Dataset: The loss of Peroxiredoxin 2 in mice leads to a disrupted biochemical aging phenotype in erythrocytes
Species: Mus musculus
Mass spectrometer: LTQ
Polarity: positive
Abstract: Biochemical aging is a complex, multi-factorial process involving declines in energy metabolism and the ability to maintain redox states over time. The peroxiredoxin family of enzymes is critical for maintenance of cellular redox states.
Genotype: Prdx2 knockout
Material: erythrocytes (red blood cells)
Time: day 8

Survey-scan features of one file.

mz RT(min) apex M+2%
307.1 4.29 1.8e4 -
126.2 4.29 1.2e4 -
493.8 4.29 2.0e4 -
294.1 4.29 1.9e4 -
372.4 4.29 1.0e4 -
264.1 4.30 1.6e4 -
316.2 4.30 1.5e4 -
144.2 4.30 1.3e4 -
148.3 4.31 4.0e4 -
315.2 4.31 3.4e4 -
332.2 4.31 1.4e4 -
420.2 4.31 1.0e4 -
330.0 4.31 2.6e4 -
508.5 4.31 2.6e4 -
302.2 4.31 1.9e4 -
428.2 4.31 1.0e4 -
329.2 4.32 2.7e4 -
453.3 4.32 1.3e4 -
373.7 4.32 1.1e4 -
382.5 4.32 1.1e4 -
133.1 4.33 2.3e4 -
393.4 4.33 1.2e4 -
386.2 4.34 1.1e4 -
826.5 4.34 6.2e4 -
523.1 4.34 2.2e4 -
524.3 4.34 2.2e4 -
445.2 4.34 1.8e4 -
360.4 4.34 1.6e4 -
447.3 4.34 1.5e4 -
807.0 4.34 1.1e4 -
348.0 4.34 1.0e4 -
344.2 4.35 1.1e4 -
235.1 4.36 2.2e4 -
117.2 4.36 2.0e4 -
361.8 4.36 2.0e4 -
537.9 4.36 1.6e4 -
423.2 4.36 1.3e4 -
538.7 4.36 1.1e4 -
448.1 4.36 2.0e4 -
338.1 4.36 1.5e4 -
539.6 4.36 9.9e3 -
409.8 4.37 2.8e4 -
305.2 4.37 1.6e4 -
809.9 4.37 1.1e4 -
552.6 4.38 2.5e4 -
556.9 4.38 1.0e4 -
552.4 4.39 1.7e4 -
813.3 4.39 1.1e4 -
425.1 4.39 1.1e4 -
584.0 4.39 1.0e4 -
272.2 4.40 2.8e4 -
567.3 4.40 2.3e4 -
270.1 4.40 1.9e4 -
105.1 4.40 1.6e4 -
125.2 4.40 1.3e4 -
398.1 4.40 1.2e4 -
566.5 4.40 1.0e4 -
411.8 4.41 7.4e4 -
104.1 4.41 6.9e4 -
453.9 4.41 4.8e4 20
273.2 4.41 4.7e4 -
359.3 4.41 4.0e4 -
433.2 4.41 3.5e4 -
215.1 4.41 3.2e4 -
261.2 4.41 2.9e4 -
375.3 4.41 2.9e4 -
431.3 4.41 2.6e4 -
259.1 4.41 2.5e4 -
132.2 4.41 2.5e4 -
303.2 4.41 1.9e4 -
277.2 4.41 1.8e4 -
321.1 4.41 1.8e4 -
349.1 4.41 1.6e4 -
807.0 4.41 1.6e4 -
824.8 4.41 1.5e4 -
449.3 4.41 1.5e4 -
403.3 4.41 1.4e4 -
841.4 4.41 1.4e4 -
368.3 4.41 1.4e4 -
373.3 4.41 1.3e4 -
361.3 4.41 1.1e4 -
468.3 4.41 1.1e4 -
624.9 4.41 1.1e4 -
475.5 4.41 1.1e4 -
588.2 4.41 1.1e4 -
607.9 4.41 1.0e4 -
840.3 4.41 1.0e4 -
461.4 4.41 1.0e4 -
525.2 4.41 1.0e4 -
365.1 4.41 9.5e3 -
382.1 4.42 5.4e4 -
387.3 4.42 4.0e4 -
581.8 4.42 3.8e4 -
618.3 4.42 1.6e4 -
275.1 4.42 1.3e4 -
343.3 4.43 2.0e4 -
413.5 4.43 1.6e4 -
596.5 4.43 2.5e4 -
281.2 4.43 2.5e4 -
590.7 4.43 1.4e4 -
322.2 4.43 1.1e4 -
439.3 4.43 1.0e4 -
381.4 4.43 1.0e4 -
346.1 4.44 1.6e4 -
340.2 4.44 1.3e4 -
231.0 4.45 5.2e4 -
207.0 4.45 4.2e4 -
328.2 4.45 1.9e4 -
611.8 4.45 9.5e3 -
611.0 4.45 1.1e4 -
453.2 4.45 1.0e4 -
612.9 4.45 9.6e3 -
426.1 4.46 7.3e4 -
431.3 4.46 3.0e4 -
504.1 4.46 1.7e4 -
432.2 4.46 1.4e4 -
616.0 4.46 1.0e4 -
315.1 4.47 2.0e4 -
626.1 4.47 1.3e4 -
348.1 4.47 1.6e4 -
353.1 4.47 1.0e4 -
352.3 4.47 9.7e3 -
347.2 4.48 3.5e4 -
413.2 4.48 1.8e4 -
640.6 4.48 1.6e4 -
220.0 4.49 4.5e4 -
192.1 4.49 2.7e4 -
412.8 4.49 2.3e4 -
641.3 4.49 1.1e4 -
482.4 4.49 1.1e4 -
470.2 4.49 3.4e4 19
225.1 4.49 2.3e4 -
452.8 4.50 1.1e4 -
230.1 4.51 3.8e4 -
409.0 4.51 3.1e4 -
115.2 4.51 2.2e4 -
249.1 4.51 1.7e4 -
507.2 4.51 1.5e4 -
508.1 4.51 1.3e4 -
404.2 4.51 1.2e4 -
405.3 4.51 1.1e4 -
441.2 4.51 1.0e4 -
356.3 4.52 1.1e4 -
504.0 4.52 2.5e4 -
475.3 4.52 1.9e4 -
813.1 4.52 1.5e4 -
684.1 4.52 1.3e4 -
421.3 4.52 1.0e4 -
811.0 4.53 7.8e4 -
104.2 4.53 6.0e4 -
826.6 4.53 6.0e4 -
433.3 4.53 2.8e4 -
271.1 4.53 2.8e4 -
389.3 4.53 2.2e4 -
375.3 4.53 2.2e4 -
289.1 4.53 2.2e4 -
519.3 4.53 2.1e4 28
523.1 4.53 1.7e4 -
517.8 4.53 1.6e4 -
425.4 4.53 1.6e4 -
345.1 4.53 1.3e4 -
445.3 4.53 1.2e4 -
524.1 4.53 1.2e4 -
440.1 4.53 1.1e4 -
461.4 4.53 1.1e4 -
489.4 4.53 1.1e4 -
525.1 4.53 1.1e4 -
476.3 4.53 1.0e4 -
449.4 4.53 9.7e3 -
495.3 4.53 9.7e3 -
290.1 4.54 2.6e4 -
291.2 4.54 2.3e4 -
311.3 4.54 1.3e4 -
806.5 4.54 1.1e4 -
805.6 4.54 1.0e4 -
236.0 4.54 5.7e4 -
214.2 4.54 3.6e4 -
270.1 4.54 3.2e4 -
253.2 4.54 1.7e4 -
529.1 4.54 1.2e4 -
805.2 4.54 1.2e4 -
810.1 4.54 1.2e4 -
530.1 4.54 1.1e4 -
504.4 4.54 9.7e3 -
187.0 4.55 4.9e4 -
342.3 4.55 1.3e4 -
341.3 4.56 1.0e4 -
233.2 4.57 3.8e4 -
552.1 4.57 1.3e4 -
553.6 4.57 1.1e4 -
434.6 4.57 9.6e3 -
210.1 4.58 6.5e4 -
208.2 4.58 5.3e4 -
232.1 4.58 4.1e4 -
563.2 4.58 1.7e4 -
295.2 4.58 1.7e4 -
433.5 4.58 1.6e4 -
560.2 4.58 1.1e4 -
435.6 4.58 1.1e4 -
254.1 4.59 1.8e4 -
558.2 4.59 1.6e4 -
243.1 4.59 1.6e4 -
146.2 4.59 1.5e4 -
559.4 4.59 1.3e4 -
573.6 4.59 1.2e4 -
618.9 4.59 1.1e4 -
366.2 4.59 1.1e4 -
566.1 4.59 1.0e4 -
550.6 4.59 1.0e4 -
573.0 4.59 3.0e4 -
536.4 4.59 1.5e4 -
561.8 4.59 1.3e4 -
391.1 4.60 4.8e4 -
373.2 4.60 3.5e4 -
372.2 4.60 2.7e4 -
393.2 4.60 2.5e4 -
580.1 4.60 2.1e4 -
412.7 4.60 1.5e4 -
465.2 4.60 1.1e4 -
469.1 4.60 1.1e4 -
576.2 4.60 1.0e4 -
316.3 4.61 6.6e4 -
317.3 4.61 2.8e4 -
285.2 4.61 2.8e4 -
584.0 4.61 1.9e4 -
371.3 4.61 1.6e4 -
456.2 4.61 1.4e4 -
586.6 4.61 1.3e4 -
566.8 4.61 1.3e4 -
326.3 4.61 1.2e4 -
575.5 4.61 1.0e4 -
579.5 4.61 9.7e3 -
284.2 4.61 4.5e4 -
387.5 4.61 2.6e4 -
262.1 4.61 1.8e4 -
306.2 4.61 1.7e4 -
425.3 4.61 1.4e4 -
386.3 4.61 1.2e4 -
591.1 4.61 1.1e4 -
595.3 4.62 2.0e4 -
571.1 4.62 1.1e4 -
337.2 4.63 8.5e4 -
418.3 4.63 6.8e4 -
338.2 4.63 4.2e4 -
329.3 4.63 4.0e4 -
606.0 4.63 3.3e4 -
335.2 4.63 2.8e4 -
398.1 4.63 2.3e4 -
399.3 4.63 2.2e4 -
423.2 4.63 2.0e4 -
642.9 4.63 1.9e4 -
416.2 4.63 1.7e4 -
400.2 4.63 1.4e4 -
631.9 4.63 1.1e4 -
424.1 4.63 1.1e4 -
589.2 4.63 1.1e4 -
803.8 4.63 1.0e4 -
730.0 4.63 1.0e4 -
352.3 4.63 9.6e3 -
313.2 4.63 4.8e4 -
267.2 4.63 3.3e4 -
300.2 4.63 2.4e4 -
322.3 4.63 2.2e4 -
612.8 4.63 2.2e4 -
345.1 4.63 1.8e4 -
312.2 4.63 1.7e4 -
403.3 4.63 1.7e4 -
608.4 4.63 1.4e4 -
374.1 4.63 1.4e4 -
360.2 4.63 1.4e4 -
648.9 4.63 1.2e4 -
439.1 4.63 1.2e4 -
642.3 4.63 1.1e4 -
649.5 4.63 1.1e4 -
422.2 4.63 1.0e4 -
617.1 4.64 3.9e4 -
261.1 4.64 3.1e4 -
246.1 4.64 2.9e4 -
266.1 4.64 1.5e4 -
665.3 4.64 1.3e4 -
420.2 4.64 1.2e4 -
620.0 4.64 1.0e4 -
806.1 4.64 9.9e3 -
494.2 4.64 9.7e3 -
628.2 4.65 2.2e4 -
613.6 4.65 1.9e4 -
470.2 4.65 1.5e4 -
388.3 4.65 1.2e4 -
816.6 4.65 1.1e4 -
207.0 4.65 4.8e4 -
352.2 4.65 1.4e4 -
390.4 4.65 1.4e4 -
519.2 4.65 1.1e4 -
630.7 4.66 1.7e4 -
320.2 4.66 1.4e4 -
637.0 4.66 1.1e4 -
404.2 4.66 9.9e3 -
127.2 4.67 3.6e4 -
650.3 4.67 3.1e4 -
524.6 4.67 2.2e4 -
645.8 4.67 1.7e4 -
357.3 4.67 1.3e4 -
611.1 4.67 1.0e4 -
661.1 4.67 4.7e4 -
648.3 4.67 2.5e4 -
287.1 4.67 1.9e4 -
263.2 4.67 1.5e4 -
836.2 4.67 1.1e4 -
530.3 4.67 1.1e4 -
504.1 4.67 1.1e4 -
486.2 4.67 1.1e4 -
362.2 4.67 9.6e3 -
241.1 4.68 3.9e4 -
282.0 4.68 3.2e4 -
240.1 4.68 3.1e4 -
286.1 4.68 2.4e4 -
533.4 4.68 2.0e4 -
532.5 4.68 1.6e4 -
245.1 4.69 6.1e4 -
672.1 4.69 2.8e4 -
541.3 4.69 2.3e4 -
663.8 4.69 2.1e4 -
667.5 4.69 2.0e4 -
412.8 4.69 1.8e4 -
538.1 4.69 1.7e4 -
339.3 4.69 1.7e4 -
542.3 4.69 1.5e4 -
529.2 4.69 1.0e4 -
546.8 4.69 9.8e3 -
550.2 4.69 4.8e4 -
551.1 4.69 3.1e4 -
683.0 4.69 2.3e4 -
541.9 4.69 1.9e4 -
534.4 4.69 1.3e4 -
540.0 4.69 1.2e4 -
536.1 4.69 1.2e4 -
528.2 4.69 1.1e4 -
177.0 4.70 4.9e4 -
684.3 4.70 3.4e4 -
560.0 4.70 3.2e4 -
685.8 4.70 1.8e4 -
678.8 4.70 1.7e4 -
688.0 4.70 1.0e4 -
705.1 4.71 5.1e4 -
694.2 4.71 4.4e4 -
559.1 4.71 3.9e4 -
242.1 4.71 2.7e4 -
560.8 4.71 2.7e4 -
556.7 4.71 2.6e4 -
707.8 4.71 2.3e4 -
316.2 4.71 2.1e4 -
692.6 4.71 2.0e4 -
554.2 4.71 1.7e4 -
274.1 4.71 1.7e4 -
689.6 4.71 1.6e4 -
558.0 4.71 1.6e4 -
403.6 4.71 1.4e4 -
432.3 4.71 1.1e4 -
122.3 4.71 1.1e4 -
567.7 4.71 7.9e4 -
568.7 4.71 6.9e4 -
315.2 4.71 5.0e4 -
696.6 4.71 2.7e4 -
564.3 4.71 2.4e4 -
565.4 4.71 2.1e4 -
553.5 4.71 1.7e4 -
566.3 4.71 1.6e4 -
252.1 4.71 1.4e4 -
826.6 4.71 1.4e4 -
563.0 4.71 1.4e4 -
574.2 4.71 1.3e4 -
344.2 4.71 1.3e4 -
572.7 4.71 1.2e4 -
364.2 4.71 1.2e4 -
369.5 4.71 1.0e4 -
699.2 4.71 9.7e3 -
716.1 4.72 5.9e4 -
582.4 4.72 3.5e4 -
712.0 4.72 2.3e4 -
712.9 4.72 1.7e4 -
327.2 4.72 1.7e4 -
703.2 4.72 1.5e4 -
589.1 4.72 1.3e4 -
342.2 4.72 1.3e4 -
584.3 4.72 1.1e4 -
727.1 4.73 8.1e4 -
440.2 4.73 7.7e4 -
445.3 4.73 4.8e4 -
722.9 4.73 3.6e4 -
581.8 4.73 2.9e4 -
579.7 4.73 2.7e4 -
116.2 4.73 2.1e4 -
126.2 4.73 1.8e4 -
156.2 4.73 1.7e4 -
319.0 4.73 1.4e4 -
738.2 4.74 6.2e4 -
739.3 4.74 5.4e4 -
729.4 4.74 2.9e4 -
571.6 4.74 2.3e4 -
725.4 4.74 2.3e4 -
